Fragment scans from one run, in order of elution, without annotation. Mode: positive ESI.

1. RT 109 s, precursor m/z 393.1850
peak_list = {77.0407: 10, 79.0572: 6, 95.0645: 5, 97.0790: 32, 98.0862: 2, 103.0571: 69, 104.0585: 8, 107.0516: 21, 109.0785: 13, 110.0874: 9, 131.0522: 7, 147.0472: 3, 149.0657: 3, 153.0690: 13, 155.0855: 2, 164.9719: 3, 164.9892: 3, 165.9731: 8, 171.1108: 3, 171.9446: 29, 183.9902: 2, 189.9572: 6, 199.1265: 3, 228.9111: 4, 229.9205: 100, 245.1338: 79, 246.1347: 14, 247.1288: 3, 247.9272: 14, 302.1326: 5, 393.1874: 49}

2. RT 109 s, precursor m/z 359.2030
peak_list = {77.0410: 7, 79.0563: 11, 95.0658: 7, 97.0788: 41, 98.0788: 9, 103.0574: 52, 105.0708: 9, 107.0511: 29, 109.0786: 17, 110.0830: 3, 110.0999: 6, 111.0941: 4, 126.0941: 3, 131.0505: 11, 132.0630: 3, 136.0613: 6, 153.0722: 6, 153.1193: 5, 165.1430: 5, 166.0544: 3, 172.1137: 3, 194.0733: 4, 197.1115: 6, 198.1310: 3, 211.1485: 100, 212.1521: 18, 220.1076: 3, 225.1763: 3, 228.1240: 5, 239.1285: 3, 245.1296: 21, 271.1491: 4, 314.1972: 3, 329.2067: 12, 330.1971: 4, 359.2027: 83}

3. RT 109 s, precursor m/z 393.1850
peak_list = {103.0584: 10, 109.0780: 4, 121.0706: 2, 128.0605: 2, 131.0517: 7, 136.0634: 2, 153.0710: 5, 154.0747: 2, 164.9590: 2, 164.9700: 4, 171.1030: 3, 171.1140: 3, 171.9435: 18, 196.9386: 3, 199.1258: 6, 215.9552: 2, 228.9113: 4, 229.9193: 83, 245.1326: 100, 246.1388: 10, 247.9294: 18, 302.1309: 5, 393.1846: 81}

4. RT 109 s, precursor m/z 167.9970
peak_list = {77.0426: 16, 78.0462: 4, 80.0543: 8, 85.0003: 2, 90.0367: 4, 91.0428: 4, 91.0568: 3, 92.0518: 14, 96.9631: 2, 106.9950: 2, 108.0054: 20, 109.0125: 27, 110.0204: 11, 112.0178: 2, 115.0541: 5, 124.0253: 16, 128.0624: 4, 134.0129: 3, 135.0175: 100, 136.0238: 32, 137.0323: 4, 153.0743: 4, 167.9983: 16}

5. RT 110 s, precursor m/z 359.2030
peak_list = {79.0565: 4, 91.0578: 4, 95.0650: 5, 97.0798: 65, 98.0858: 7, 103.0574: 57, 105.0714: 3, 106.0672: 8, 107.0518: 18, 109.0809: 20, 110.0876: 9, 121.0642: 4, 123.0823: 4, 123.0954: 3, 125.0725: 5, 131.0509: 8, 132.0481: 3, 153.0700: 8, 161.0840: 3, 165.1436: 9, 168.0885: 4, 171.1030: 5, 174.1282: 4, 198.1084: 4, 211.1485: 100, 212.0098: 4, 212.1479: 5, 229.0085: 6, 245.1330: 23, 268.1506: 6, 268.1659: 3, 271.1459: 3, 313.1888: 8, 320.2294: 3, 329.2071: 4, 359.2000: 86}

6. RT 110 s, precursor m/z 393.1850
peak_list = {77.0356: 4, 77.0431: 7, 79.0565: 13, 80.0555: 2, 95.0641: 3, 97.0790: 54, 98.0815: 3, 103.0570: 75, 104.0610: 8, 105.0726: 3, 107.0507: 22, 109.0795: 18, 110.0880: 5, 131.0517: 20, 132.0564: 3, 147.0436: 2, 153.0680: 23, 154.0779: 6, 155.0866: 3, 158.1011: 3, 165.9738: 6, 166.9897: 3, 167.0815: 3, 171.9434: 20, 182.1020: 2, 183.9870: 3, 184.1064: 2, 189.9494: 5, 199.1254: 3, 229.9181: 58, 245.1335: 93, 246.1367: 17, 247.9338: 7, 258.1353: 3, 302.1265: 3, 393.1878: 100}

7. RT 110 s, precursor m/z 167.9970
peak_list = {65.0417: 8, 73.0438: 3, 77.0432: 13, 80.0533: 5, 81.9936: 3, 90.0350: 3, 90.0425: 4, 92.0588: 11, 107.0004: 3, 108.0053: 33, 109.0136: 51, 110.0185: 6, 111.0694: 5, 115.0498: 3, 124.0255: 17, 128.0576: 3, 133.0083: 2, 135.0171: 100, 136.0226: 43, 137.0154: 3, 137.0295: 2, 139.0565: 2, 141.0707: 3, 147.1254: 6, 151.0588: 5, 152.0672: 5, 153.0685: 4, 167.9974: 13}

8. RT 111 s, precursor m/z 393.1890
peak_list = {70.0690: 2, 77.0308: 3, 77.0416: 8, 79.0562: 9, 91.0557: 3, 95.0629: 5, 97.0789: 24, 103.0574: 45, 107.0519: 18, 108.0519: 5, 109.0784: 16, 110.0873: 3, 111.0949: 2, 131.0531: 8, 132.0847: 2, 133.1000: 2, 147.0501: 2, 153.0677: 15, 155.0893: 3, 164.9625: 3, 171.9420: 2, 199.1253: 6, 229.9191: 15, 245.1333: 100, 246.1430: 11, 247.9107: 3, 302.1341: 3, 347.1817: 3, 393.1878: 55}

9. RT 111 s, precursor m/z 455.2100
peak_list = {68.0541: 6, 91.0590: 6, 99.9857: 6, 105.0738: 14, 112.0777: 8, 124.1153: 6, 125.0742: 47, 126.1342: 11, 132.0848: 13, 133.0723: 18, 134.0606: 7, 134.0994: 30, 135.0081: 6, 135.0474: 9, 136.0725: 31, 145.0971: 13, 147.0926: 11, 150.0569: 9, 154.1221: 12, 165.9745: 13, 166.9820: 19, 174.1331: 100, 181.0909: 6, 199.9726: 14, 203.1175: 6, 249.0842: 18, 263.8821: 5, 275.1552: 7, 280.1721: 6, 292.2353: 5, 311.1382: 11, 347.2210: 11, 348.1357: 6, 359.2622: 18, 366.1289: 7, 409.3202: 6}

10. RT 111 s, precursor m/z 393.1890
peak_list = {79.0570: 14, 91.0567: 5, 93.0708: 6, 95.0637: 8, 97.0790: 36, 103.0573: 57, 104.0601: 7, 105.0744: 5, 107.0522: 29, 108.0576: 3, 109.0791: 9, 110.0891: 7, 117.0709: 3, 121.0656: 3, 131.0530: 16, 136.0671: 4, 143.0768: 2, 148.0529: 3, 153.0705: 8, 158.0997: 3, 169.9841: 3, 171.9466: 9, 172.1151: 3, 186.0924: 3, 199.1306: 8, 212.1562: 3, 228.9110: 4, 229.9201: 25, 245.1327: 100, 246.1314: 12, 257.1298: 3, 258.1440: 4, 275.1436: 3, 302.1405: 3, 303.1317: 3, 347.1752: 4}

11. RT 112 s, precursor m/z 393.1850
peak_list = {70.0683: 4, 77.0406: 14, 79.0510: 6, 79.0585: 8, 91.0570: 5, 95.0652: 6, 95.0845: 7, 96.0487: 7, 97.0783: 61, 98.0801: 8, 103.0578: 88, 104.0596: 4, 105.0751: 9, 107.0528: 30, 109.0802: 10, 110.0860: 8, 111.0529: 5, 111.0962: 8, 123.0546: 5, 131.0521: 18, 132.0574: 4, 153.0683: 18, 154.0755: 6, 155.0841: 6, 158.1010: 5, 199.1264: 8, 229.9187: 23, 245.1328: 100, 246.1338: 8, 247.9300: 4, 250.1636: 4, 258.1384: 5, 302.1356: 4, 303.1262: 6, 347.1794: 7, 393.1874: 91}

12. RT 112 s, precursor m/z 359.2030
peak_list = {79.0563: 12, 95.0621: 11, 97.0793: 94, 103.0572: 39, 105.0743: 5, 107.0419: 8, 107.0531: 6, 109.0797: 19, 110.0834: 4, 116.0580: 4, 123.0810: 8, 123.0946: 5, 131.0531: 7, 133.0348: 4, 143.0725: 5, 153.0609: 5, 165.1449: 8, 184.1225: 4, 186.1328: 9, 194.0740: 5, 195.0916: 8, 197.1147: 7, 198.1329: 12, 211.1479: 90, 212.1496: 13, 214.1237: 5, 222.1380: 5, 245.1307: 24, 248.9798: 6, 265.1729: 6, 268.1422: 6, 301.1858: 5, 309.1481: 5, 330.2108: 5, 357.2403: 5, 359.2008: 100}

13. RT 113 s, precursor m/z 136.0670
peak_list = {65.0131: 6, 66.0173: 3, 77.0166: 8, 78.0444: 5, 80.0562: 4, 92.0238: 45, 93.0252: 4, 94.0419: 16, 94.0671: 3, 96.0856: 4, 107.0515: 3, 108.0528: 4, 112.0834: 4, 119.0394: 100, 120.0405: 3, 120.0477: 3, 136.0660: 42}

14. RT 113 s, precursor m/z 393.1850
peak_list = {77.0414: 14, 79.0566: 12, 97.0782: 43, 103.0580: 85, 104.0595: 7, 105.0688: 4, 107.0510: 20, 109.0816: 5, 110.0862: 4, 117.0764: 3, 130.0635: 5, 131.0545: 22, 135.0864: 3, 136.0954: 3, 144.0794: 3, 147.0476: 6, 153.0672: 8, 154.0772: 10, 156.0819: 4, 170.0967: 3, 171.9445: 13, 199.1265: 11, 201.1086: 3, 202.9072: 3, 219.1052: 3, 229.9132: 7, 245.1333: 100, 246.1365: 19, 247.9292: 3, 258.1431: 3, 276.1072: 3, 302.1353: 6, 303.1219: 4, 331.2209: 5, 352.1861: 3, 393.1871: 58}

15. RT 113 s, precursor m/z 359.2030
peak_list = {79.0607: 10, 80.0596: 7, 91.0587: 8, 96.0696: 5, 97.0790: 67, 103.0559: 57, 104.0591: 9, 105.0721: 8, 107.0436: 5, 107.0556: 15, 109.0799: 14, 125.0754: 6, 129.0701: 6, 131.0504: 10, 144.0876: 5, 171.1015: 5, 182.0934: 7, 186.1289: 7, 191.1080: 5, 196.1262: 4, 198.1337: 9, 199.1340: 7, 200.1163: 7, 211.1481: 100, 212.1536: 9, 214.1640: 7, 225.9622: 5, 245.1346: 38, 268.1488: 5, 272.6995: 6, 273.1907: 7, 314.1926: 5, 316.2007: 5, 330.2285: 10, 331.2347: 7, 359.2045: 60}

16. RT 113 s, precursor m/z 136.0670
peak_list = {65.0402: 3, 78.9866: 3, 92.0280: 39, 93.0335: 3, 94.0430: 8, 107.0578: 3, 108.0001: 2, 109.0154: 3, 119.0390: 100, 119.0693: 2, 120.0422: 8, 120.0934: 3, 134.0113: 3, 136.0668: 14}

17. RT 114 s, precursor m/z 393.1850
peak_list = {77.0429: 7, 79.0573: 24, 97.0783: 49, 103.0560: 54, 105.0753: 5, 107.0524: 23, 109.0521: 3, 109.0782: 11, 110.0854: 10, 111.0937: 5, 112.0975: 6, 121.0672: 8, 125.0754: 9, 131.0445: 5, 133.0364: 6, 133.0797: 4, 142.0846: 8, 148.0504: 3, 148.1115: 4, 153.0700: 10, 185.1103: 4, 195.0811: 5, 198.1312: 4, 199.1301: 14, 229.9125: 9, 245.1340: 100, 246.1378: 16, 247.9344: 4, 258.1377: 4, 259.1521: 6, 260.1556: 15, 273.1171: 3, 278.8419: 6, 283.0915: 8, 302.1248: 11, 393.1866: 62}

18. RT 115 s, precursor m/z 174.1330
peak_list = {77.0438: 3, 78.0338: 3, 79.0587: 12, 89.0409: 3, 91.0570: 9, 92.0560: 9, 93.0582: 10, 99.9450: 3, 103.0545: 6, 103.0627: 3, 104.0621: 10, 115.0561: 21, 117.0530: 18, 117.0628: 19, 118.0671: 11, 125.0437: 4, 127.0480: 3, 127.0565: 4, 128.0595: 7, 130.0687: 26, 131.0680: 8, 131.0767: 8, 132.0803: 10, 141.0750: 4, 142.0813: 4, 143.0771: 24, 143.9183: 4, 144.0839: 100, 145.0876: 4, 145.0994: 5, 146.0908: 3, 151.0552: 10, 157.0934: 6, 158.0993: 25, 159.1056: 13, 172.1455: 3}

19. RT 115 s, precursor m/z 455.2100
peak_list = {105.0745: 8, 115.0568: 2, 118.0695: 7, 120.0275: 3, 126.1316: 3, 132.0826: 11, 132.0942: 4, 133.0784: 5, 135.0436: 11, 135.0841: 2, 136.0674: 9, 143.0788: 2, 145.0930: 3, 146.0728: 6, 147.1107: 3, 158.1004: 7, 159.1090: 6, 161.0990: 34, 171.0967: 2, 171.1113: 2, 174.1312: 100, 174.1664: 3, 175.0930: 3, 175.1270: 4, 186.0929: 3, 253.1333: 3, 268.1557: 2, 272.1430: 3, 280.0660: 5, 305.2428: 2, 333.1481: 3, 439.2478: 5, 441.2626: 3, 455.2145: 8}

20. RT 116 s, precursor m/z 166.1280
peak_list = {77.0405: 7, 79.0575: 5, 80.0516: 40, 81.0597: 9, 81.0745: 3, 83.9333: 8, 84.0108: 3, 89.0434: 5, 91.0559: 9, 93.0626: 19, 94.0674: 100, 95.0745: 19, 95.1259: 9, 96.0768: 7, 96.0855: 12, 97.0145: 6, 101.0410: 8, 106.0773: 3, 107.0796: 3, 108.0114: 8, 108.0843: 96, 109.0129: 15, 122.0984: 24, 126.0509: 4, 128.0642: 9, 128.0772: 7, 130.0742: 3, 134.0575: 11, 135.0191: 36, 136.0233: 12, 139.0500: 3, 141.0777: 3, 146.0575: 5, 152.0688: 8, 156.0750: 3, 160.0792: 8}

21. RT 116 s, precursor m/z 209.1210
peak_list = {77.0426: 8, 79.0547: 9, 80.0546: 26, 81.0606: 9, 91.0585: 6, 92.0516: 4, 93.0592: 10, 94.0680: 90, 95.0751: 55, 96.0831: 76, 97.0850: 5, 102.0390: 3, 107.0539: 11, 107.0776: 8, 107.0906: 5, 108.0835: 100, 109.0883: 23, 110.0983: 5, 115.0584: 6, 119.0846: 3, 122.0995: 63, 123.1070: 55, 124.1151: 29, 125.1165: 3, 131.0845: 5, 132.0867: 4, 133.0893: 7, 134.1002: 5, 135.0865: 3, 136.0826: 3, 141.9516: 3, 146.0973: 3, 148.1174: 19, 166.1257: 71, 167.1291: 13, 194.0761: 4}

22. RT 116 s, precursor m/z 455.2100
peak_list = {111.0598: 2, 118.0673: 3, 132.0841: 17, 135.0474: 16, 144.0844: 6, 145.0898: 4, 146.1008: 2, 159.1053: 6, 161.1016: 7, 174.1313: 100, 175.1339: 7}

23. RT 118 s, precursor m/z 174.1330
peak_list = {77.0423: 17, 79.0575: 4, 89.0415: 3, 90.0480: 4, 91.0574: 19, 92.0618: 6, 102.0491: 4, 103.0592: 6, 104.0546: 2, 105.0732: 5, 106.0668: 9, 115.0577: 16, 116.0626: 5, 117.0611: 58, 118.0685: 20, 119.0701: 3, 127.0565: 15, 127.9358: 3, 128.0441: 3, 128.0634: 3, 130.0696: 40, 131.0732: 12, 132.0833: 23, 133.0770: 3, 141.0729: 5, 142.0830: 4, 143.0620: 6, 143.0745: 31, 144.0852: 100, 145.0896: 10, 147.0936: 4, 157.0849: 3, 158.0990: 45, 159.1022: 5, 159.1334: 3, 174.1333: 8}

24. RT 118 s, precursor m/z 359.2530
peak_list = {91.0580: 4, 97.0804: 15, 103.0565: 14, 105.0733: 5, 107.0526: 13, 118.0677: 4, 129.0653: 4, 136.0645: 3, 143.0798: 5, 145.0905: 3, 146.1018: 3, 150.0935: 4, 153.0654: 5, 158.1003: 100, 159.1033: 9, 160.1124: 10, 171.1078: 5, 172.1142: 6, 174.1294: 3, 176.1140: 5, 181.0919: 4, 184.1137: 14, 186.1309: 6, 193.1395: 4, 197.1141: 4, 198.1215: 5, 198.1394: 4, 199.1295: 4, 211.1465: 13, 224.2368: 4, 236.1499: 3, 258.9736: 6, 301.1641: 4, 329.2054: 66, 330.2086: 14, 344.2370: 5}

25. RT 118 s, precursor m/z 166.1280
peak_list = {67.0557: 3, 77.0424: 15, 78.0365: 8, 79.0571: 10, 80.0530: 37, 81.0598: 12, 82.0642: 3, 91.0572: 8, 92.0536: 10, 93.0589: 25, 94.0682: 100, 95.0738: 23, 96.0839: 17, 105.0747: 4, 106.0666: 2, 107.0751: 11, 108.0078: 3, 108.0838: 88, 109.0134: 6, 109.0814: 3, 109.0910: 3, 116.0640: 3, 117.0612: 2, 122.0998: 41, 123.1057: 22, 124.1059: 2, 132.0842: 3, 133.0931: 2, 135.0169: 7, 146.0861: 2}

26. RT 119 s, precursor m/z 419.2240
peak_list = {91.0576: 5, 105.0750: 5, 113.0655: 4, 129.0724: 10, 136.0649: 29, 142.0807: 8, 143.0914: 5, 156.0924: 6, 157.0889: 5, 168.0842: 9, 169.0936: 21, 170.0993: 19, 172.1157: 20, 182.0940: 4, 184.1166: 77, 185.1193: 24, 196.1120: 14, 196.1252: 11, 197.1217: 12, 198.1266: 22, 199.1316: 10, 200.1064: 5, 228.1730: 6, 229.1818: 7, 240.1776: 20, 256.1816: 4, 259.1014: 5, 276.1298: 9, 288.1150: 9, 289.1205: 5, 303.1404: 100, 304.1473: 32, 304.6942: 4, 305.1710: 4, 317.1585: 9, 318.1572: 10}

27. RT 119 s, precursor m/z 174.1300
peak_list = {77.0426: 17, 78.9903: 3, 79.0552: 3, 90.0518: 14, 91.0572: 38, 92.0408: 2, 102.0478: 5, 103.0582: 5, 105.0747: 10, 106.0689: 9, 115.0570: 21, 117.0537: 7, 117.0619: 36, 117.0728: 8, 118.0673: 13, 119.0687: 2, 119.0801: 3, 120.0843: 6, 122.0976: 3, 124.9528: 3, 127.0569: 10, 128.0533: 7, 128.0594: 4, 128.0658: 8, 130.0672: 45, 132.0849: 27, 133.0896: 3, 141.0770: 3, 142.0673: 3, 143.0766: 19, 144.0829: 100, 145.0863: 20, 151.0596: 4, 158.1025: 19, 159.1123: 7, 160.1031: 4}

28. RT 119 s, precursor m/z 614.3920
peak_list = {111.0585: 38, 118.0718: 2, 171.1111: 2, 174.1311: 100, 175.1329: 9, 211.1083: 4, 284.1801: 84, 285.1882: 10, 331.2255: 7, 367.1487: 2, 486.2935: 2, 516.3370: 6, 614.3935: 5}

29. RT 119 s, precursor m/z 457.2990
peak_list = {111.0564: 15, 118.0663: 3, 132.0833: 10, 135.0476: 18, 144.0846: 3, 145.0904: 3, 158.0980: 2, 161.0988: 8, 174.1319: 100, 175.1372: 7, 272.1327: 2, 284.1845: 6, 287.1613: 5}

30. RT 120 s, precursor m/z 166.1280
peak_list = {77.0424: 6, 78.0345: 3, 79.0576: 3, 80.0502: 13, 80.0563: 4, 81.9432: 3, 90.0419: 3, 92.0523: 5, 93.0590: 18, 94.0678: 63, 95.0755: 10, 96.0816: 5, 96.9564: 3, 105.0313: 5, 106.0677: 19, 107.0766: 7, 108.0061: 13, 108.0842: 100, 109.0127: 31, 109.0834: 6, 110.0168: 3, 110.0923: 3, 117.0598: 3, 118.0746: 6, 122.0996: 51, 122.1288: 3, 123.1075: 12, 124.0229: 14, 127.0605: 6, 130.0694: 3, 132.0860: 9, 134.0957: 3, 135.0162: 70, 136.0225: 37, 152.0648: 6, 166.1288: 3}

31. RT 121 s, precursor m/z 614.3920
peak_list = {111.0578: 36, 111.1035: 3, 112.0622: 3, 116.0455: 3, 157.0931: 2, 174.1309: 76, 175.1357: 10, 186.1244: 3, 187.1329: 2, 224.1478: 2, 284.1789: 100, 285.1845: 12, 331.2200: 5, 516.3475: 5, 518.3495: 4, 614.3958: 5}

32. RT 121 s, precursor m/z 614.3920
peak_list = {111.0580: 32, 174.1304: 100, 175.1338: 4, 184.1140: 2, 186.1341: 2, 284.1795: 64, 285.1854: 7, 331.2190: 6, 516.3421: 7}

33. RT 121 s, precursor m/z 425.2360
peak_list = {86.0961: 6, 103.0602: 7, 107.0909: 7, 108.0803: 7, 109.0770: 20, 110.0874: 38, 119.0394: 10, 121.0981: 5, 136.0671: 100, 137.0693: 19, 153.0773: 5, 153.1030: 16, 155.0954: 5, 168.0801: 10, 170.0068: 5, 172.0799: 5, 174.1335: 13, 175.1178: 11, 191.1279: 7, 196.0766: 12, 208.1501: 10, 213.0946: 12, 227.0994: 11, 228.1037: 8, 240.0924: 9, 247.2109: 5, 259.1009: 10, 261.0965: 5, 283.0707: 5, 291.2467: 5, 307.1836: 5, 309.2609: 8, 309.2853: 11, 347.2556: 6, 383.1820: 8, 425.2374: 36}

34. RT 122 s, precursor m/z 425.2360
peak_list = {107.0917: 3, 109.0861: 4, 110.0858: 24, 123.0909: 4, 129.0694: 8, 136.0647: 100, 137.0513: 2, 137.0593: 3, 150.1133: 5, 172.1049: 3, 181.1082: 4, 190.1231: 6, 191.1275: 4, 195.1172: 3, 197.1051: 2, 217.1280: 5, 218.1182: 2, 229.9060: 2, 240.1049: 3, 259.0934: 17, 261.1124: 3, 309.2816: 3, 325.1691: 3, 330.1716: 9, 389.2255: 3, 407.2280: 5, 408.2307: 3, 425.2419: 7}

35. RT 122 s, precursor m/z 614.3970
peak_list = {111.0586: 51, 132.0846: 6, 143.9964: 4, 174.1312: 100, 175.1350: 9, 175.1606: 3, 186.1333: 3, 215.1558: 4, 283.1688: 5, 284.1810: 82, 285.1833: 15, 316.2060: 3, 331.2189: 7, 332.2365: 5, 389.1686: 3, 416.2150: 4, 516.3419: 3, 516.3637: 3, 614.4044: 3}

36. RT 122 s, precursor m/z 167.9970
peak_list = {65.0400: 7, 71.0532: 3, 77.0403: 23, 79.0559: 5, 80.0515: 10, 80.0590: 4, 91.0411: 5, 91.0534: 6, 92.0504: 6, 95.0558: 3, 97.0147: 3, 106.9995: 4, 107.9967: 3, 108.0020: 12, 108.0098: 8, 109.0151: 43, 110.0212: 3, 115.0591: 5, 116.0686: 4, 117.0588: 4, 124.0219: 10, 127.0572: 7, 129.0667: 5, 134.0051: 3, 135.0172: 100, 135.0429: 5, 135.0977: 6, 136.0243: 34, 136.0606: 3, 137.0243: 4, 139.0598: 4, 141.0803: 3, 152.0677: 4, 153.0718: 9, 166.0652: 3, 167.9939: 12}

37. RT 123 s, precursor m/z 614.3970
peak_list = {111.0580: 41, 111.1163: 2, 121.1065: 2, 157.1048: 2, 171.1139: 3, 174.1313: 100, 175.1330: 10, 224.1521: 3, 284.1808: 96, 285.1845: 17, 286.1846: 3, 331.2241: 10, 332.2193: 3, 376.1867: 2, 417.2538: 6, 418.2744: 3, 516.3434: 7, 517.3513: 3, 518.3431: 2, 614.3956: 10}

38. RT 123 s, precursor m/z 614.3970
peak_list = {111.0589: 37, 112.1061: 2, 132.0818: 8, 134.1003: 2, 174.1304: 100, 175.1363: 12, 186.1292: 4, 198.1334: 3, 210.1395: 3, 214.1717: 2, 284.1803: 73, 285.1778: 12, 300.1834: 2, 331.2237: 7, 332.2280: 3, 376.1364: 2, 516.3448: 16, 517.3599: 4}

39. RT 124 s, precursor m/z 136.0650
peak_list = {65.0229: 3, 77.0173: 9, 81.9922: 3, 91.0514: 3, 92.0278: 29, 94.0302: 2, 94.0442: 3, 109.0150: 3, 109.0574: 4, 119.0394: 100, 120.0433: 5, 120.1068: 3, 136.0635: 13}

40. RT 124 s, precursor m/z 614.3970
peak_list = {111.0573: 40, 112.0625: 2, 132.0830: 5, 159.1056: 3, 171.1105: 2, 174.1307: 100, 175.1353: 12, 186.1332: 2, 284.1802: 86, 285.1851: 10, 331.2220: 5, 332.2332: 6, 516.3417: 3, 517.3431: 4, 527.7258: 2, 614.3914: 3}

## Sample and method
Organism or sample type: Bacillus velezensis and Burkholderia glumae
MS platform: Xevo G2 Q-Tof
Preparation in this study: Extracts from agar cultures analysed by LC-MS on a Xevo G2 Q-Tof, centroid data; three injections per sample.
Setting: co-culture zone, B. velezensis side
Treatment: co-culture with B. glumae
Study: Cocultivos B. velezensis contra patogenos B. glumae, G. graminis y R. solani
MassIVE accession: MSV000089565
